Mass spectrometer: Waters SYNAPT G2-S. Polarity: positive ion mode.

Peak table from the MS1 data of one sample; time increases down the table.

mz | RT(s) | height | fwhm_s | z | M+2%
899.8260 | 642 | 6.8e2 | 22 | - | -
356.2929 | 642 | 4.6e2 | 20 | - | -
175.1464 | 642 | 3.6e2 | 23 | - | -
632.4905 | 642 | 2.7e2 | 15 | - | -
629.4709 | 642 | 2.6e2 | 20 | - | -
299.2560 | 644 | 7.7e2 | 25 | - | -
783.5653 | 644 | 7.1e2 | 25 | 1 | -
575.5297 | 644 | 5.5e2 | 25 | - | -
716.5094 | 644 | 4.9e2 | 20 | 1 | -
709.4759 | 644 | 4.1e2 | 18 | - | -
939.7498 | 644 | 4.0e2 | 27 | - | -
771.6379 | 644 | 3.3e2 | 21 | - | -
479.3691 | 644 | 3.3e2 | 13 | - | -
585.4824 | 644 | 2.8e2 | 15 | - | -
884.7021 | 644 | 2.6e2 | 20 | - | -
909.5461 | 646 | 6.3e2 | 15 | 1 | -
911.7877 | 646 | 6.3e2 | 29 | - | -
620.5273 | 646 | 5.2e2 | 29 | - | -
471.2422 | 646 | 4.2e2 | 39 | - | -
580.5305 | 646 | 3.6e2 | 11 | - | -
605.4713 | 646 | 3.1e2 | 14 | - | -
925.6890 | 646 | 3.0e2 | 23 | - | -
898.6927 | 646 | 2.7e2 | 22 | - | -
553.5045 | 646 | 2.5e2 | 29 | - | -
563.4616 | 646 | 2.5e2 | 13 | - | -
170.0944 | 646 | 2.4e2 | 16 | - | -
521.4511 | 646 | 2.1e2 | 18 | - | -
545.4504 | 648 | 5.6e2 | 13 | - | -
593.5070 | 648 | 5.0e2 | 9 | - | -
286.2169 | 648 | 5.0e2 | 11 | - | -
652.5293 | 648 | 4.8e2 | 27 | - | -
509.4514 | 648 | 4.6e2 | 25 | - | -
757.6283 | 648 | 3.5e2 | 39 | - | -
623.4973 | 648 | 3.5e2 | 31 | - | -
371.2527 | 648 | 2.8e2 | 13 | - | -
397.2657 | 648 | 2.1e2 | 19 | - | -
564.5006 | 650 | 7.1e2 | 68 | - | -
929.6896 | 650 | 6.5e2 | 13 | - | -
629.5419 | 650 | 6.3e2 | 122 | - | -
769.6261 | 650 | 6.0e2 | 25 | - | -
507.4004 | 650 | 5.1e2 | 13 | - | -
927.7247 | 650 | 4.7e2 | 37 | - | -
888.7615 | 650 | 4.5e2 | 23 | - | -
743.6105 | 650 | 4.5e2 | 60 | - | -
916.7873 | 650 | 3.0e2 | 15 | - | -
855.8037 | 650 | 2.4e2 | 15 | - | -
870.7484 | 653 | 5.0e2 | 29 | - | -
338.3391 | 653 | 4.8e2 | 32 | - | -
533.4133 | 653 | 4.1e2 | 18 | - | -
664.5040 | 653 | 3.7e2 | 27 | - | -
865.7537 | 653 | 3.6e2 | 33 | - | -
951.7089 | 653 | 3.4e2 | 34 | - | -
277.2125 | 653 | 2.8e2 | 16 | - | -
937.7396 | 655 | 7.4e2 | 23 | - | -
949.7863 | 655 | 5.7e2 | 25 | - | -
369.3484 | 655 | 5.6e2 | 39 | - | -
928.7314 | 655 | 5.5e2 | 44 | - | -
707.4583 | 655 | 4.7e2 | 23 | - | -
885.7068 | 655 | 4.4e2 | 41 | - | -
720.5484 | 655 | 3.9e2 | 17 | - | -
919.7949 | 655 | 3.5e2 | 51 | - | -
749.4445 | 655 | 3.3e2 | 27 | - | -
797.6605 | 655 | 2.6e2 | 16 | - | -
967.7147 | 655 | 2.4e2 | 14 | - | -
427.3037 | 655 | 2.2e2 | 29 | - | -
977.5482 | 657 | 7.7e2 | 14 | 1 | -
538.4809 | 657 | 4.7e2 | 18 | - | -
576.5340 | 657 | 3.3e2 | 23 | - | -
494.3862 | 657 | 3.3e2 | 25 | - | -
896.7380 | 659 | 6.7e2 | 39 | - | -
957.7736 | 659 | 4.9e2 | 31 | - | -
600.5344 | 659 | 4.7e2 | 27 | - | -
917.6844 | 659 | 4.3e2 | 27 | - | -
606.5469 | 659 | 4.3e2 | 29 | - | -
591.5256 | 659 | 3.7e2 | 33 | - | -
601.5573 | 659 | 2.9e2 | 25 | - | -
122.9632 | 659 | 2.9e2 | 23 | - | -
927.7393 | 662 | 4.9e2 | 14 | - | -
125.1063 | 662 | 4.6e2 | 18 | - | -
457.2865 | 662 | 3.8e2 | 67 | - | -
565.5107 | 662 | 3.6e2 | 36 | - | -
964.7700 | 662 | 3.5e2 | 18 | - | -
731.4556 | 665 | 5.3e2 | 54 | - | -
913.7312 | 665 | 5.3e2 | 23 | - | -
932.7638 | 665 | 5.1e2 | 25 | - | -
113.9623 | 665 | 4.4e2 | 14 | - | -
924.8400 | 665 | 3.6e2 | 37 | - | -
149.0216 | 665 | 3.2e2 | 27 | - | -
958.6732 | 665 | 2.8e2 | 14 | - | -
903.8029 | 667 | 7.2e2 | 46 | - | -
733.4732 | 667 | 5.7e2 | 23 | - | -
337.1650 | 667 | 5.6e2 | 18 | - | -
876.7658 | 667 | 5.2e2 | 14 | - | -
918.6943 | 667 | 4.7e2 | 12 | - | -
99.9682 | 667 | 4.6e2 | 21 | - | -
912.7868 | 667 | 4.5e2 | 46 | - | -
505.1806 | 667 | 4.0e2 | 23 | - | -
841.6601 | 667 | 3.9e2 | 37 | - | -
140.0806 | 667 | 3.7e2 | 29 | - | -
915.7361 | 667 | 3.4e2 | 16 | - | -
143.9578 | 667 | 3.2e2 | 19 | - | -
137.0917 | 667 | 2.4e2 | 22 | - | -
840.2835 | 669 | 6.3e2 | 21 | - | -
863.7750 | 669 | 4.1e2 | 25 | - | -
173.0803 | 669 | 4.0e2 | 50 | - | -
755.6110 | 669 | 4.0e2 | 31 | - | -
823.3049 | 669 | 3.7e2 | 68 | - | -
754.5330 | 669 | 3.2e2 | 31 | - | -
956.7192 | 669 | 3.2e2 | 25 | - | -
126.9589 | 671 | 5.6e2 | 29 | - | -
901.7145 | 671 | 5.6e2 | 18 | - | -
97.0754 | 671 | 5.3e2 | 35 | - | -
910.7129 | 671 | 4.2e2 | 23 | - | -
152.0807 | 671 | 3.2e2 | 21 | - | -
97.9681 | 671 | 2.8e2 | 48 | - | -
818.5690 | 673 | 7.7e2 | 11 | - | -
911.7757 | 673 | 7.1e2 | 17 | - | -
165.9894 | 673 | 4.2e2 | 80 | - | -
948.7733 | 673 | 3.6e2 | 40 | - | -
526.3901 | 673 | 3.6e2 | 27 | - | -
884.7004 | 673 | 3.4e2 | 17 | - | -
70.0646 | 673 | 3.1e2 | 31 | - | -
939.7653 | 675 | 6.9e2 | 21 | - | -
491.3688 | 675 | 6.1e2 | 17 | 1 | -
611.4639 | 675 | 6.0e2 | 9 | - | -
922.7828 | 675 | 5.7e2 | 13 | - | -
81.0688 | 675 | 4.0e2 | 15 | - | -
109.1007 | 675 | 3.5e2 | 11 | - | -
936.7958 | 675 | 3.1e2 | 19 | - | -
797.4667 | 678 | 6.1e2 | 9 | - | -
340.3548 | 678 | 5.6e2 | 9 | - | -
441.3161 | 680 | 3.4e2 | 33 | - | -
457.2863 | 682 | 5.5e2 | 139 | - | -
231.1329 | 682 | 4.8e2 | 48 | - | -
620.1528 | 682 | 3.5e2 | 16 | - | -
297.2149 | 684 | 6.6e2 | 33 | - | -
840.2829 | 684 | 4.7e2 | 29 | - | -
397.2671 | 684 | 4.2e2 | 23 | - | -
802.5275 | 686 | 7.0e2 | 14 | - | -
170.0951 | 686 | 3.9e2 | 14 | - | -
938.7161 | 690 | 7.7e2 | 16 | - | -
871.7549 | 690 | 6.1e2 | 18 | - | -
959.6978 | 690 | 6.0e2 | 33 | - | -
882.8033 | 690 | 5.6e2 | 23 | 1 | -
941.6982 | 690 | 4.9e2 | 19 | - | -
181.1432 | 690 | 4.5e2 | 91 | - | -
873.8331 | 690 | 4.2e2 | 23 | - | -
658.4696 | 690 | 4.0e2 | 34 | - | -
524.4707 | 690 | 3.5e2 | 14 | - | -
95.0597 | 692 | 4.8e2 | 47 | - | -
600.5314 | 692 | 4.8e2 | 37 | - | -
1015.6767 | 692 | 4.1e2 | 36 | - | -
123.0907 | 692 | 4.0e2 | 18 | - | -
917.7281 | 692 | 3.8e2 | 27 | - | -
979.7650 | 692 | 3.8e2 | 21 | - | -
643.5213 | 692 | 3.0e2 | 18 | - | -
188.0917 | 694 | 7.1e2 | 66 | - | -
914.7451 | 694 | 5.5e2 | 19 | - | -
962.6999 | 694 | 4.4e2 | 16 | - | -
218.1384 | 694 | 4.1e2 | 19 | - | -
782.5579 | 694 | 4.1e2 | 16 | - | -
164.0917 | 694 | 3.8e2 | 46 | - | -
576.5335 | 694 | 3.6e2 | 14 | - | -
912.6953 | 694 | 3.5e2 | 25 | - | -
974.8061 | 696 | 6.6e2 | 38 | - | -
140.1171 | 696 | 5.5e2 | 100 | - | -
878.7736 | 696 | 5.3e2 | 29 | - | -
886.7067 | 696 | 4.9e2 | 48 | - | -
830.6658 | 696 | 3.2e2 | 11 | - | -
919.6463 | 696 | 3.2e2 | 19 | - | -
986.7070 | 698 | 7.7e2 | 52 | - | -
590.5213 | 698 | 7.4e2 | 21 | - | -
856.7836 | 698 | 7.2e2 | 73 | - | -
872.8364 | 698 | 7.0e2 | 23 | - | -
164.1169 | 698 | 5.6e2 | 54 | - | -
877.7879 | 698 | 5.4e2 | 56 | - | -
932.7840 | 698 | 3.9e2 | 15 | - | -
889.7877 | 698 | 3.8e2 | 41 | - | -
905.6860 | 698 | 3.7e2 | 29 | - | -
605.4719 | 698 | 2.9e2 | 16 | - | -
888.7599 | 700 | 7.6e2 | 23 | - | -
176.0915 | 700 | 7.5e2 | 148 | - | -
857.6776 | 700 | 7.3e2 | 56 | - | -
162.1003 | 700 | 6.5e2 | 17 | - | -
957.7264 | 700 | 5.4e2 | 31 | - | -
903.6861 | 700 | 5.3e2 | 73 | - | -
951.7207 | 700 | 5.2e2 | 19 | - | -
1001.7003 | 700 | 4.7e2 | 118 | - | -
827.7035 | 700 | 3.7e2 | 50 | - | -
471.2424 | 700 | 2.5e2 | 19 | - | -
196.1541 | 702 | 5.9e2 | 54 | - | -
957.6688 | 702 | 5.2e2 | 125 | - | -
965.7517 | 702 | 5.0e2 | 36 | - | -
949.7308 | 702 | 4.4e2 | 50 | - | -
229.1181 | 702 | 4.4e2 | 44 | - | -
935.7821 | 702 | 3.6e2 | 19 | - | -
524.4699 | 702 | 3.5e2 | 9 | - | -
913.7759 | 702 | 3.4e2 | 23 | - | -
228.2667 | 705 | 6.5e2 | 129 | - | -
987.7090 | 705 | 6.3e2 | 36 | - | -
189.1119 | 705 | 6.0e2 | 91 | - | -
773.5120 | 705 | 4.8e2 | 16 | - | -
894.7862 | 705 | 4.1e2 | 23 | - | -
734.4738 | 705 | 3.3e2 | 23 | - | -
983.6994 | 707 | 6.0e2 | 19 | - | -
548.4692 | 707 | 4.4e2 | 15 | - | -
591.5285 | 707 | 4.2e2 | 25 | - | -
870.7497 | 709 | 7.6e2 | 66 | - | -
918.6869 | 709 | 7.0e2 | 14 | - | -
962.7159 | 709 | 6.7e2 | 12 | - | -
965.7806 | 709 | 6.6e2 | 37 | - | -
904.6860 | 709 | 5.8e2 | 48 | - | -
565.5100 | 709 | 4.7e2 | 44 | - | -
894.6523 | 709 | 4.3e2 | 14 | - | -
925.7092 | 709 | 4.2e2 | 31 | 1 | -
993.7218 | 709 | 3.5e2 | 13 | - | -
931.7117 | 711 | 7.4e2 | 52 | - | -
959.6817 | 711 | 7.2e2 | 64 | - | -
944.6902 | 711 | 6.8e2 | 21 | - | -
970.7092 | 711 | 6.3e2 | 62 | - | -
940.7461 | 711 | 5.6e2 | 21 | - | -
813.6860 | 711 | 5.6e2 | 48 | - | -
898.9017 | 711 | 5.0e2 | 23 | - | -
743.6076 | 711 | 4.3e2 | 64 | - | -
509.4515 | 711 | 3.7e2 | 16 | - | -
169.1433 | 711 | 3.7e2 | 81 | - | -
137.1059 | 711 | 3.6e2 | 21 | - | -
809.7347 | 715 | 5.4e2 | 41 | - | -
749.4467 | 715 | 5.0e2 | 44 | - | -
920.7890 | 715 | 5.0e2 | 19 | - | -
919.8304 | 715 | 4.8e2 | 79 | - | -
843.7414 | 715 | 4.7e2 | 27 | - | -
821.7360 | 715 | 3.9e2 | 39 | - | -
915.7446 | 717 | 6.0e2 | 14 | - | -
984.6882 | 717 | 4.9e2 | 98 | - | -
924.7140 | 719 | 6.7e2 | 41 | - | -
929.8181 | 719 | 6.1e2 | 37 | - | -
873.7224 | 719 | 5.2e2 | 44 | - | -
936.7844 | 719 | 4.4e2 | 27 | - | -
125.0813 | 719 | 4.4e2 | 66 | - | -
757.6251 | 719 | 4.2e2 | 52 | - | -
872.8862 | 719 | 3.7e2 | 38 | - | -
979.7644 | 719 | 3.6e2 | 29 | - | -
935.7203 | 721 | 7.8e2 | 39 | - | -
967.7021 | 721 | 5.0e2 | 61 | - | -
794.5626 | 721 | 4.9e2 | 35 | - | -
277.2132 | 721 | 3.9e2 | 34 | - | -
215.1020 | 721 | 3.7e2 | 48 | - | -
958.7291 | 721 | 3.3e2 | 15 | - | -
137.0812 | 723 | 6.4e2 | 162 | - | -
894.7600 | 723 | 6.1e2 | 23 | - | -
109.0750 | 723 | 5.8e2 | 121 | - | -
95.0595 | 723 | 4.6e2 | 31 | - | -
883.6675 | 723 | 4.5e2 | 64 | - | -
771.6401 | 723 | 4.2e2 | 46 | - | -
988.7159 | 723 | 3.9e2 | 31 | - | -
977.7187 | 723 | 3.5e2 | 29 | - | -
170.0943 | 723 | 3.5e2 | 41 | - | -
870.6843 | 723 | 3.1e2 | 21 | - | -
734.4747 | 723 | 3.0e2 | 17 | - | -
235.1645 | 725 | 4.5e2 | 31 | - | -
888.7994 | 725 | 4.4e2 | 19 | - | -
866.6311 | 725 | 2.9e2 | 25 | - | -
297.2145 | 728 | 7.2e2 | 73 | - | -
893.7716 | 728 | 6.9e2 | 17 | - | -
974.7456 | 728 | 6.8e2 | 63 | - | -
134.0703 | 728 | 6.3e2 | 96 | - | -
841.6591 | 728 | 5.9e2 | 94 | - | -
882.8003 | 728 | 5.6e2 | 13 | - | -
707.4554 | 728 | 4.2e2 | 25 | - | -
167.0912 | 728 | 3.7e2 | 36 | - | -
550.4864 | 730 | 7.2e2 | 137 | - | -
148.0857 | 730 | 6.8e2 | 162 | - | -
932.7507 | 730 | 6.0e2 | 39 | - | -
874.8161 | 730 | 5.7e2 | 19 | - | -
872.8410 | 730 | 5.5e2 | 23 | - | -
495.2609 | 730 | 5.2e2 | 17 | - | -
987.7245 | 730 | 4.8e2 | 23 | - | -
890.7643 | 730 | 4.2e2 | 33 | - | -
918.8044 | 730 | 3.6e2 | 62 | - | -
942.8044 | 730 | 3.4e2 | 19 | - | -
98.0711 | 730 | 2.9e2 | 31 | - | -
914.7269 | 732 | 5.6e2 | 54 | - | -
980.7680 | 732 | 4.0e2 | 33 | - | -
929.8023 | 732 | 3.6e2 | 19 | - | -
166.1329 | 732 | 3.3e2 | 17 | - | -
979.7164 | 732 | 2.9e2 | 21 | - | -
971.7815 | 732 | 2.4e2 | 12 | - | -
965.7682 | 734 | 7.0e2 | 19 | - | -
206.1380 | 734 | 6.2e2 | 160 | - | -
905.7894 | 734 | 5.5e2 | 144 | - | -
930.7024 | 734 | 5.4e2 | 56 | - | -
535.4710 | 734 | 5.0e2 | 19 | - | -
839.7324 | 734 | 4.9e2 | 63 | - | -
231.1341 | 734 | 4.8e2 | 73 | - | -
187.0957 | 734 | 3.6e2 | 21 | - | -
605.5329 | 736 | 7.5e2 | 38 | - | -
217.1184 | 736 | 6.1e2 | 86 | - | -
233.1488 | 736 | 5.4e2 | 56 | - | -
219.1334 | 736 | 5.3e2 | 79 | - | -
147.0650 | 736 | 3.3e2 | 28 | - | -
920.7835 | 740 | 7.2e2 | 14 | - | -
919.6626 | 740 | 5.8e2 | 61 | - | -
924.8354 | 740 | 5.3e2 | 25 | - | -
886.7118 | 740 | 5.0e2 | 52 | - | -
903.6805 | 740 | 4.9e2 | 12 | - | -
825.6874 | 740 | 4.8e2 | 48 | - | -
840.2852 | 740 | 4.8e2 | 98 | 3 | -
731.4613 | 740 | 4.7e2 | 27 | - | -
962.7000 | 740 | 4.5e2 | 29 | - | -
917.7896 | 740 | 4.2e2 | 52 | - | -
954.8265 | 740 | 4.0e2 | 31 | - | -
722.5432 | 740 | 3.2e2 | 23 | - | -
593.5106 | 740 | 3.0e2 | 29 | - | -
893.8013 | 740 | 3.0e2 | 25 | - | -
453.3555 | 740 | 2.9e2 | 25 | - | -
204.1226 | 742 | 7.7e2 | 125 | - | -
338.2744 | 742 | 6.3e2 | 50 | - | -
914.7161 | 742 | 6.1e2 | 41 | - | -
605.4743 | 742 | 3.7e2 | 41 | - | -
959.7130 | 742 | 3.1e2 | 25 | - | -
912.7886 | 744 | 7.7e2 | 41 | - | -
915.7350 | 744 | 7.3e2 | 66 | 1 | -
951.6969 | 744 | 7.1e2 | 104 | - | -
565.5116 | 744 | 4.9e2 | 41 | - | -
893.6439 | 744 | 4.9e2 | 23 | - | -
877.6764 | 744 | 4.6e2 | 17 | - | -
396.2055 | 744 | 4.3e2 | 13 | - | -
654.5474 | 744 | 3.6e2 | 37 | - | -
633.5041 | 744 | 3.2e2 | 21 | - | -
551.6298 | 744 | 2.8e2 | 18 | - | -
961.6988 | 746 | 7.0e2 | 108 | - | -
955.5697 | 746 | 5.5e2 | 16 | - | -
941.6823 | 746 | 5.3e2 | 44 | - | -
842.6618 | 746 | 3.7e2 | 61 | - | -
614.4420 | 746 | 3.5e2 | 29 | - | -
771.6471 | 746 | 3.4e2 | 23 | - | -
915.7748 | 748 | 6.9e2 | 112 | 1 | -
602.5501 | 748 | 4.3e2 | 64 | - | -
940.7940 | 748 | 2.8e2 | 23 | - | -
809.7374 | 750 | 6.6e2 | 25 | - | -
865.7504 | 750 | 4.6e2 | 31 | - | -
895.7698 | 750 | 4.0e2 | 21 | - | -
821.7323 | 750 | 3.7e2 | 40 | - | -
162.1007 | 750 | 3.6e2 | 25 | - | -
966.7953 | 750 | 3.4e2 | 23 | - | -
899.8616 | 750 | 3.4e2 | 15 | - | -
141.9827 | 750 | 3.4e2 | 11 | - | -
943.6803 | 752 | 6.2e2 | 21 | - | -
149.0218 | 752 | 5.7e2 | 18 | - | -
919.7927 | 752 | 5.3e2 | 21 | - | -
910.7168 | 752 | 5.3e2 | 13 | - | -
191.1276 | 752 | 5.1e2 | 93 | - | -
904.8037 | 752 | 4.9e2 | 23 | - | -
968.6981 | 752 | 3.8e2 | 29 | - | -
277.2138 | 752 | 3.2e2 | 19 | - | -
479.3661 | 752 | 2.3e2 | 23 | - | -
870.7579 | 755 | 4.9e2 | 50 | - | -
914.7308 | 755 | 4.3e2 | 9 | - | -
876.7659 | 757 | 6.7e2 | 27 | - | -
926.6868 | 757 | 6.3e2 | 98 | - | -
936.7957 | 757 | 5.6e2 | 98 | - | -
311.2560 | 757 | 4.8e2 | 18 | - | -
873.7250 | 759 | 5.3e2 | 29 | - | -
878.7887 | 759 | 5.2e2 | 31 | - | -
914.8090 | 759 | 5.1e2 | 44 | - | -
827.7038 | 759 | 4.2e2 | 54 | - | -
901.8326 | 759 | 3.8e2 | 21 | - | -
872.8830 | 759 | 3.3e2 | 35 | - | -
899.6889 | 759 | 3.2e2 | 16 | - | -
885.7200 | 759 | 3.0e2 | 14 | - | -
548.4721 | 761 | 4.0e2 | 67 | - | -
976.8205 | 761 | 3.8e2 | 16 | - | -
295.1992 | 761 | 2.5e2 | 19 | - | -
229.1174 | 761 | 2.4e2 | 16 | - | -
839.6024 | 765 | 5.5e2 | 29 | - | -
962.7162 | 765 | 4.0e2 | 39 | - | -
921.7901 | 765 | 3.7e2 | 21 | - | -
980.7765 | 765 | 3.0e2 | 16 | - | -
199.1784 | 765 | 2.5e2 | 21 | - | -
872.8389 | 767 | 6.8e2 | 18 | 1 | -
949.8036 | 767 | 5.8e2 | 36 | - | -
940.7585 | 767 | 5.7e2 | 34 | - | -
912.7611 | 767 | 5.7e2 | 54 | - | -
887.6968 | 767 | 4.4e2 | 27 | - | -
913.7986 | 767 | 4.3e2 | 75 | - | -
756.5482 | 767 | 3.0e2 | 18 | - | -
849.7665 | 767 | 2.9e2 | 27 | - | -
890.7716 | 769 | 6.0e2 | 25 | - | -
859.7473 | 769 | 4.9e2 | 52 | - | -
912.7003 | 769 | 4.8e2 | 13 | - | -
755.6124 | 769 | 3.6e2 | 34 | - | -
921.7701 | 771 | 7.1e2 | 29 | - | -
550.6240 | 771 | 4.7e2 | 52 | - | -
924.8425 | 771 | 3.8e2 | 19 | - | -
934.7270 | 771 | 2.8e2 | 21 | - | -
974.8063 | 773 | 6.3e2 | 77 | - | -
930.7070 | 773 | 4.4e2 | 25 | - | -
839.7353 | 773 | 3.9e2 | 31 | - | -
917.7415 | 773 | 3.8e2 | 31 | - | -
